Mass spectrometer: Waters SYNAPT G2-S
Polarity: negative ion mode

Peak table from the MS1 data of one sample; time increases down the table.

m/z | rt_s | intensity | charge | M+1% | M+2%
311.143 | 237 | 4.3e2 | - | - | -
195.101 | 237 | 4.0e2 | - | - | -
285.165 | 237 | 3.1e2 | - | - | -
227.126 | 242 | 1.5e3 | - | - | -
519.139 | 242 | 9.9e2 | - | - | -
316.117 | 242 | 9.4e2 | - | - | -
465.091 | 242 | 4.0e2 | - | - | -
291.083 | 242 | 2.9e2 | - | - | -
493.198 | 242 | 2.8e2 | - | - | -
431.183 | 245 | 1.6e3 | 1 | 30 | -
373.143 | 245 | 1.4e3 | - | - | -
443.088 | 245 | 1.0e3 | - | - | -
343.098 | 245 | 9.9e2 | - | - | -
322.127 | 245 | 7.3e2 | - | - | -
239.090 | 245 | 7.1e2 | - | - | -
419.091 | 245 | 5.7e2 | - | - | -
261.073 | 245 | 5.5e2 | - | - | -
519.177 | 245 | 4.1e2 | - | - | -
445.165 | 245 | 3.6e2 | - | - | -
217.084 | 250 | 8.5e2 | - | - | -
369.057 | 250 | 6.3e2 | - | - | -
226.999 | 250 | 5.8e2 | - | - | -
275.089 | 250 | 4.5e2 | - | - | -
435.178 | 250 | 3.9e2 | - | - | -
117.928 | 250 | 2.9e2 | - | - | -
353.027 | 254 | 1.4e3 | - | - | -
197.116 | 254 | 9.7e2 | - | - | -
473.094 | 254 | 8.5e2 | - | - | -
491.142 | 254 | 5.0e2 | - | - | -
281.005 | 258 | 1.4e3 | - | - | -
287.052 | 258 | 9.3e2 | - | - | -
169.085 | 258 | 8.8e2 | - | - | -
267.120 | 258 | 8.1e2 | - | - | -
167.069 | 258 | 6.6e2 | - | - | -
435.119 | 258 | 4.4e2 | - | - | -
189.000 | 258 | 2.7e2 | - | - | -
321.150 | 262 | 1.4e3 | - | - | -
443.145 | 262 | 9.6e2 | - | - | -
313.159 | 262 | 4.9e2 | - | - | -
452.913 | 262 | 2.2e2 | - | - | -
395.125 | 265 | 1.5e3 | - | - | -
407.127 | 265 | 1.4e3 | - | - | -
411.193 | 265 | 8.9e2 | - | - | -
207.063 | 265 | 5.4e2 | - | - | -
473.192 | 265 | 2.9e2 | - | - | -
479.181 | 265 | 2.6e2 | - | - | -
473.101 | 270 | 1.4e3 | - | - | -
225.110 | 270 | 9.1e2 | - | - | -
475.150 | 270 | 4.5e2 | - | - | -
475.208 | 270 | 3.5e2 | - | - | -
429.128 | 274 | 9.9e2 | - | - | -
453.164 | 274 | 9.1e2 | - | - | -
285.039 | 274 | 7.8e2 | - | - | -
317.098 | 274 | 2.2e2 | - | - | -
429.165 | 278 | 1.5e3 | 1 | 18 | -
285.076 | 278 | 1.4e3 | - | - | -
277.161 | 278 | 1.2e3 | - | - | -
249.108 | 278 | 1.0e3 | - | - | -
334.127 | 278 | 7.3e2 | - | - | -
475.103 | 278 | 7.1e2 | - | - | -
447.215 | 278 | 6.3e2 | - | - | -
395.087 | 282 | 1.5e3 | - | - | -
193.048 | 282 | 9.5e2 | - | - | -
409.105 | 282 | 5.2e2 | - | - | -
194.903 | 282 | 5.1e2 | - | - | -
245.077 | 282 | 3.1e2 | - | - | -
477.130 | 282 | 3.0e2 | - | - | -
231.120 | 287 | 1.5e3 | - | - | -
313.033 | 287 | 1.4e3 | - | - | -
267.120 | 290 | 1.4e3 | - | - | -
307.023 | 290 | 8.5e2 | - | - | -
143.934 | 290 | 3.0e2 | - | - | -
335.105 | 290 | 3.0e2 | - | - | -
237.905 | 290 | 1.6e2 | - | - | -
433.105 | 293 | 1.0e3 | - | - | -
195.911 | 293 | 8.0e2 | - | - | -
451.148 | 293 | 6.3e2 | - | - | -
465.128 | 293 | 4.6e2 | - | - | -
378.911 | 293 | 3.7e2 | - | - | -
419.182 | 293 | 1.9e2 | - | - | -
223.095 | 298 | 1.2e3 | - | - | -
137.096 | 298 | 1.1e3 | - | - | -
317.875 | 298 | 4.5e2 | - | - | -
384.927 | 298 | 4.4e2 | - | - | -
452.913 | 298 | 3.7e2 | - | - | -
446.896 | 298 | 2.5e2 | - | - | -
465.133 | 298 | 2.1e2 | - | - | -
381.111 | 302 | 1.3e3 | - | - | -
310.926 | 302 | 5.8e2 | - | - | -
207.928 | 302 | 5.6e2 | - | - | -
443.856 | 302 | 1.9e2 | - | - | -
149.059 | 306 | 1.3e3 | - | - | -
421.103 | 306 | 9.8e2 | - | - | -
386.182 | 306 | 8.5e2 | - | - | -
479.105 | 306 | 3.9e2 | - | - | -
254.923 | 306 | 3.7e2 | - | - | -
255.156 | 306 | 3.1e2 | - | - | -
211.905 | 306 | 2.4e2 | - | - | -
427.112 | 306 | 1.8e2 | - | - | -
130.965 | 310 | 1.6e3 | - | - | -
333.087 | 310 | 1.2e3 | - | - | -
248.957 | 310 | 1.2e3 | - | - | -
501.184 | 310 | 1.1e3 | - | - | -
253.102 | 310 | 7.9e2 | - | - | -
151.922 | 310 | 7.8e2 | - | - | -
447.177 | 310 | 7.2e2 | - | - | -
271.869 | 310 | 2.8e2 | - | - | -
465.837 | 310 | 2.8e2 | - | - | -
134.060 | 310 | 1.8e2 | - | - | -
387.194 | 315 | 1.5e3 | - | - | -
421.106 | 315 | 1.3e3 | - | - | -
146.960 | 315 | 8.4e2 | - | - | -
289.881 | 315 | 6.2e2 | - | - | -
274.170 | 315 | 4.3e2 | - | - | -
164.926 | 315 | 2.7e2 | - | - | -
229.871 | 315 | 2.2e2 | - | - | -
425.136 | 318 | 1.1e3 | - | - | -
347.164 | 318 | 9.6e2 | - | - | -
415.152 | 318 | 9.3e2 | - | - | -
497.226 | 318 | 8.7e2 | - | - | -
403.152 | 318 | 8.4e2 | - | - | -
316.942 | 318 | 7.0e2 | - | - | -
339.011 | 318 | 6.5e2 | - | - | -
397.852 | 318 | 5.2e2 | - | - | -
371.893 | 318 | 2.8e2 | - | - | -
407.842 | 318 | 2.5e2 | - | - | -
447.214 | 322 | 1.4e3 | - | - | -
285.039 | 322 | 1.1e3 | - | - | -
205.084 | 322 | 6.4e2 | - | - | -
243.876 | 322 | 5.4e2 | - | - | -
311.018 | 322 | 3.9e2 | - | - | -
242.940 | 326 | 8.0e2 | - | - | -
507.136 | 326 | 7.9e2 | - | - | -
186.928 | 326 | 4.3e2 | - | - | -
375.871 | 326 | 2.8e2 | - | - | -
158.977 | 326 | 1.7e2 | - | - | -
227.032 | 330 | 1.4e3 | - | - | -
469.161 | 330 | 1.4e3 | - | - | -
383.163 | 330 | 1.3e3 | - | - | -
289.063 | 330 | 8.5e2 | - | - | -
180.971 | 330 | 6.7e2 | - | - | -
341.152 | 330 | 6.0e2 | - | - | -
344.013 | 330 | 3.2e2 | - | - | -
365.879 | 330 | 2.6e2 | - | - | -
121.029 | 330 | 1.9e2 | - | - | -
111.008 | 330 | 1.9e2 | - | - | -
397.105 | 334 | 1.2e3 | - | - | -
320.148 | 334 | 8.9e2 | - | - | -
383.127 | 338 | 1.3e3 | - | - | -
245.137 | 338 | 7.1e2 | - | - | -
207.100 | 338 | 2.8e2 | - | - | -
102.956 | 338 | 2.6e2 | - | - | -
471.175 | 343 | 1.4e3 | - | - | -
229.015 | 346 | 1.3e3 | - | - | -
437.136 | 346 | 1.2e3 | - | - | -
381.110 | 346 | 6.9e2 | - | - | -
475.208 | 350 | 1.6e3 | - | - | -
146.936 | 350 | 3.8e2 | - | - | -
467.180 | 350 | 2.8e2 | - | - | -
355.043 | 354 | 1.6e3 | - | - | -
431.079 | 354 | 1.3e3 | - | - | -
445.164 | 354 | 1.2e3 | - | - | -
391.153 | 354 | 9.6e2 | - | - | -
423.120 | 354 | 9.1e2 | - | - | -
435.178 | 358 | 1.4e3 | - | - | -
349.143 | 358 | 1.3e3 | - | - | -
345.149 | 358 | 1.1e3 | - | - | -
419.183 | 358 | 1.0e3 | - | - | -
449.229 | 358 | 9.1e2 | - | - | -
457.160 | 358 | 8.5e2 | - | - | -
339.102 | 358 | 7.1e2 | - | - | -
450.167 | 358 | 6.9e2 | - | - | -
491.144 | 358 | 3.8e2 | - | - | -
453.129 | 363 | 1.1e3 | - | - | -
437.099 | 363 | 9.0e2 | - | - | -
459.179 | 363 | 5.1e2 | - | - | -
297.128 | 363 | 4.5e2 | - | - | -
407.089 | 363 | 2.9e2 | - | - | -
475.170 | 366 | 1.5e3 | - | - | -
141.091 | 366 | 8.3e2 | - | - | -
519.137 | 366 | 5.9e2 | - | - | -
435.117 | 366 | 5.7e2 | - | - | -
544.138 | 366 | 5.1e2 | - | - | -
348.142 | 366 | 4.9e2 | - | - | -
497.154 | 366 | 3.4e2 | - | - | -
183.101 | 371 | 1.3e3 | - | - | -
331.207 | 371 | 1.3e3 | - | - | -
397.141 | 371 | 8.9e2 | - | - | -
465.130 | 371 | 7.7e2 | - | - | -
429.129 | 371 | 7.5e2 | - | - | -
447.120 | 371 | 6.1e2 | - | - | -
512.211 | 371 | 5.2e2 | - | - | -
520.172 | 371 | 3.8e2 | - | - | -
271.116 | 375 | 1.4e3 | - | - | -
219.063 | 375 | 1.2e3 | - | - | -
257.010 | 375 | 1.1e3 | - | - | -
261.072 | 375 | 9.5e2 | - | - | -
473.192 | 375 | 7.1e2 | - | - | -
245.077 | 375 | 6.6e2 | - | - | -
485.190 | 375 | 4.5e2 | - | - | -
287.088 | 375 | 4.1e2 | - | - | -
412.135 | 378 | 1.5e3 | - | - | -
257.172 | 378 | 1.2e3 | - | - | -
327.102 | 378 | 8.4e2 | - | - | -
285.166 | 378 | 7.4e2 | - | - | -
241.141 | 378 | 7.3e2 | - | - | -
487.207 | 378 | 6.9e2 | - | - | -
545.247 | 378 | 6.6e2 | - | - | -
551.236 | 383 | 1.4e3 | - | - | -
535.299 | 383 | 1.3e3 | - | - | -
299.181 | 383 | 1.2e3 | - | - | -
469.234 | 383 | 8.3e2 | - | - | -
303.120 | 383 | 8.1e2 | - | - | -
521.227 | 383 | 7.9e2 | - | - | -
489.221 | 383 | 5.0e2 | - | - | -
299.145 | 383 | 5.0e2 | - | - | -
233.077 | 387 | 1.6e3 | - | - | -
409.178 | 387 | 1.1e3 | - | - | -
505.218 | 387 | 1.0e3 | - | - | -
209.116 | 387 | 1.0e3 | - | - | -
531.268 | 387 | 9.9e2 | - | - | -
501.223 | 387 | 8.8e2 | - | - | -
386.146 | 387 | 7.7e2 | - | - | -
229.141 | 387 | 7.4e2 | - | - | -
467.144 | 387 | 6.9e2 | - | - | -
348.178 | 387 | 6.5e2 | - | - | -
307.148 | 387 | 5.0e2 | - | - | -
430.205 | 391 | 1.3e3 | - | - | -
479.179 | 391 | 9.9e2 | - | - | -
297.165 | 391 | 8.6e2 | - | - | -
461.194 | 391 | 7.7e2 | - | - | -
327.212 | 391 | 5.7e2 | - | - | -
350.157 | 395 | 1.5e3 | - | - | -
528.276 | 395 | 1.2e3 | - | - | -
402.190 | 395 | 7.8e2 | - | - | -
387.232 | 395 | 7.8e2 | - | - | -
157.013 | 395 | 7.6e2 | - | - | -
375.195 | 395 | 4.2e2 | - | - | -
581.283 | 400 | 1.5e3 | - | - | -
181.121 | 400 | 1.1e3 | - | - | -
255.157 | 400 | 1.0e3 | - | - | -
315.175 | 400 | 9.4e2 | - | - | -
481.158 | 400 | 8.5e2 | - | - | -
321.164 | 400 | 6.2e2 | - | - | -
491.217 | 403 | 1.4e3 | - | - | -
495.174 | 403 | 1.4e3 | - | - | -
465.203 | 403 | 1.3e3 | - | - | -
419.182 | 403 | 1.3e3 | - | - | -
319.186 | 403 | 1.2e3 | - | - | -
552.235 | 403 | 1.1e3 | - | - | -
346.163 | 403 | 1.1e3 | - | - | -
427.225 | 403 | 8.1e2 | - | - | -
453.239 | 403 | 5.2e2 | - | - | -
283.187 | 403 | 5.1e2 | - | - | -
365.120 | 403 | 4.4e2 | - | - | -
397.163 | 407 | 1.5e3 | - | - | -
498.271 | 407 | 1.5e3 | - | - | -
211.131 | 407 | 1.1e3 | - | - | -
499.242 | 407 | 1.0e3 | - | - | -
519.306 | 407 | 9.9e2 | - | - | -
501.260 | 407 | 7.0e2 | - | - | -
403.225 | 407 | 6.1e2 | - | - | -
451.226 | 407 | 5.6e2 | - | - | -
429.242 | 407 | 5.4e2 | - | - | -
557.281 | 407 | 5.1e2 | - | - | -
311.181 | 407 | 5.0e2 | - | - | -
477.262 | 412 | 1.3e3 | - | - | -
488.183 | 412 | 1.2e3 | - | - | -
641.337 | 412 | 1.2e3 | - | - | -
553.251 | 412 | 1.1e3 | - | - | -
397.178 | 412 | 1.0e3 | - | - | -
339.175 | 412 | 9.0e2 | - | - | -
537.256 | 412 | 6.4e2 | - | - | -
449.264 | 412 | 4.8e2 | - | - | -
513.217 | 415 | 1.3e3 | - | - | -
515.274 | 415 | 1.3e3 | - | - | -
329.191 | 415 | 1.2e3 | - | - | -
517.289 | 415 | 1.1e3 | - | - | -
232.056 | 415 | 8.9e2 | - | - | -
451.150 | 415 | 8.4e2 | - | - | -
503.137 | 415 | 6.8e2 | - | - | -
325.196 | 415 | 6.5e2 | - | - | -
503.275 | 415 | 5.6e2 | - | - | -
491.277 | 415 | 5.3e2 | - | - | -
456.222 | 415 | 4.9e2 | - | - | -
241.141 | 420 | 1.5e3 | - | - | -
213.147 | 420 | 1.3e3 | - | - | -
401.210 | 420 | 1.2e3 | - | - | -
442.207 | 420 | 8.1e2 | - | - | -
345.127 | 420 | 7.7e2 | - | - | -
439.224 | 420 | 6.3e2 | - | - | -
540.274 | 420 | 6.2e2 | - | - | -
479.177 | 420 | 5.2e2 | - | - | -
371.237 | 420 | 4.3e2 | - | - | -
351.211 | 420 | 4.2e2 | - | - | -
238.074 | 424 | 1.5e3 | 2 | 29 | -
399.177 | 424 | 1.2e3 | - | - | -
433.234 | 424 | 1.2e3 | - | - | -
493.195 | 424 | 8.9e2 | - | - | -
341.191 | 424 | 7.6e2 | - | - | -
353.227 | 424 | 7.2e2 | - | - | -
455.254 | 424 | 5.6e2 | - | - | -
479.253 | 424 | 5.6e2 | - | - | -
443.255 | 424 | 5.2e2 | - | - | -
417.240 | 424 | 5.2e2 | - | - | -
419.255 | 428 | 8.9e2 | - | - | -
281.618 | 428 | 6.2e2 | - | - | -
329.193 | 428 | 2.7e2 | - | - | -
245.063 | 432 | 1.6e3 | 2 | 30 | -
445.234 | 432 | 1.4e3 | - | - | -
101.940 | 432 | 1.3e3 | - | - | -
489.222 | 432 | 9.6e2 | - | - | -
675.318 | 432 | 9.3e2 | - | - | -
457.234 | 432 | 8.5e2 | - | - | -
357.185 | 432 | 7.5e2 | - | - | -
457.270 | 432 | 4.4e2 | - | - | -
475.280 | 432 | 4.1e2 | - | - | -
531.301 | 432 | 3.2e2 | - | - | -
333.186 | 435 | 1.5e3 | - | - | -
279.155 | 435 | 1.2e3 | - | - | -
431.257 | 435 | 9.2e2 | - | - | -
415.149 | 435 | 8.1e2 | - | - | -
151.922 | 435 | 7.7e2 | - | - | -
447.248 | 440 | 1.1e3 | - | - | -
225.057 | 440 | 7.7e2 | - | - | -
481.270 | 440 | 7.2e2 | - | - | -
525.255 | 440 | 4.6e2 | - | - | -
242.940 | 440 | 3.2e2 | - | - | -
427.207 | 444 | 1.5e3 | - | - | -
415.224 | 444 | 7.7e2 | - | - | -
433.271 | 444 | 7.1e2 | - | - | -
289.882 | 444 | 4.5e2 | - | - | -
243.877 | 444 | 4.0e2 | - | - | -
197.152 | 444 | 3.9e2 | - | - | -
471.250 | 448 | 9.4e2 | - | - | -
459.249 | 448 | 6.0e2 | - | - | -
383.198 | 448 | 6.0e2 | - | - | -
359.200 | 448 | 5.5e2 | - | - | -
487.248 | 448 | 5.4e2 | - | - | -
351.177 | 448 | 3.5e2 | - | - | -
513.296 | 448 | 3.4e2 | - | - | -
463.184 | 452 | 1.5e3 | - | - | -
503.310 | 452 | 9.1e2 | - | - | -
371.200 | 452 | 8.2e2 | - | - | -
497.260 | 452 | 5.4e2 | - | - | -
377.225 | 452 | 3.9e2 | - | - | -
225.065 | 452 | 3.5e2 | - | - | -
609.349 | 457 | 1.3e3 | - | - | -
361.216 | 457 | 1.2e3 | 1 | 18 | -
393.164 | 457 | 5.2e2 | - | - | -
381.184 | 457 | 4.3e2 | - | - | -
401.191 | 457 | 4.2e2 | - | - | -
143.934 | 457 | 3.9e2 | - | - | -
481.265 | 457 | 3.9e2 | - | - | -
485.266 | 460 | 7.8e2 | - | - | -
257.172 | 460 | 7.0e2 | - | - | -
473.263 | 460 | 6.3e2 | - | - | -
471.285 | 460 | 4.2e2 | - | - | -
373.216 | 460 | 2.8e2 | - | - | -
483.286 | 464 | 4.4e2 | - | - | -
459.287 | 464 | 3.0e2 | - | - | -
497.299 | 464 | 2.2e2 | - | - | -
315.249 | 468 | 1.3e3 | - | - | -
279.610 | 468 | 8.6e2 | - | - | -
289.613 | 468 | 6.3e2 | - | - | -
339.157 | 468 | 3.0e2 | - | - | -
261.846 | 468 | 2.8e2 | - | - | -
405.242 | 468 | 2.5e2 | - | - | -
310.924 | 468 | 2.5e2 | - | - | -
339.860 | 468 | 1.9e2 | - | - | -
158.977 | 468 | 1.9e2 | - | - | -
493.269 | 472 | 1.0e3 | - | - | -
600.210 | 472 | 2.1e2 | - | - | -
385.215 | 477 | 1.1e3 | - | - | -
289.878 | 477 | 2.8e2 | - | - | -
353.173 | 477 | 2.4e2 | - | - | -
313.233 | 477 | 2.0e2 | - | - | -
318.870 | 477 | 1.4e2 | - | - | -
134.060 | 480 | 2.6e2 | - | - | -
135.894 | 480 | 1.5e2 | - | - | -
285.112 | 485 | 1.4e3 | - | - | -
375.233 | 485 | 3.9e2 | - | - | -
275.022 | 485 | 2.5e2 | - | - | -
280.113 | 485 | 2.4e2 | - | - | -
295.132 | 488 | 6.4e2 | - | - | -
118.926 | 488 | 4.9e2 | - | - | -
306.914 | 488 | 2.1e2 | - | - | -
245.062 | 492 | 3.6e2 | - | - | -
177.901 | 492 | 2.1e2 | - | - | -
179.052 | 492 | 2.0e2 | - | - | -
117.928 | 496 | 1.3e3 | - | - | -
240.904 | 496 | 3.0e2 | - | - | -
290.116 | 496 | 2.3e2 | - | - | -
315.248 | 500 | 1.6e3 | - | - | -
343.243 | 500 | 1.4e3 | - | - | -
311.217 | 500 | 6.6e2 | - | - | -
411.227 | 500 | 4.3e2 | - | - | -
263.127 | 500 | 3.9e2 | - | - | -
341.172 | 500 | 3.3e2 | - | - | -
256.843 | 500 | 2.4e2 | - | - | -
